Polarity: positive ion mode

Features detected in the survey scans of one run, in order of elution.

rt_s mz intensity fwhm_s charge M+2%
996 346.249 7.5e1 8 - -
996 437.147 6.7e1 7 - -
996 103.957 5.2e1 37 - -
996 611.463 5.1e1 5 - -
996 524.452 4.4e1 6 - -
997 142.097 4.9e1 24 - -
998 814.565 7.6e1 5 - -
999 377.213 1.1e2 6 - -
999 755.464 4.7e1 4 - -
999 571.434 1.3e2 4 1 -
1000 750.516 1.3e2 3 - -
1000 261.144 4.3e1 4 - -
1001 393.292 1.2e2 6 - -
1001 167.032 1.1e2 4 - -
1001 840.583 7.1e1 4 1 -
1001 639.280 5.6e1 8 - -
1002 129.054 5.6e1 5 1 -
1002 259.188 9.1e1 4 - -
1002 637.291 5.2e1 3 - -
1002 111.045 4.1e1 5 - -
1010 445.353 4.3e1 6 - -
1013 739.518 8.1e1 3 1 -
1013 743.468 5.0e1 3 - -
1013 559.434 1.1e2 4 - -
1013 739.510 1.0e2 5 - -
1013 106.906 9.6e1 36 - -
1015 610.189 6.9e1 5 - -
1015 760.442 5.6e1 4 - -
1015 612.184 4.1e1 3 - -
1016 698.441 1.4e2 2 1 -
1016 720.415 8.7e1 3 - -
1016 703.417 5.9e1 4 - -
1016 772.483 4.8e1 3 - -
1016 732.449 4.8e1 2 - -
1016 767.529 8.4e1 2 - -
1016 658.423 6.9e1 4 - -
1017 747.497 1.0e2 5 - -
1017 779.541 4.3e1 8 - -
1017 645.404 3.9e1 3 - -
1017 729.491 1.1e2 7 1 -
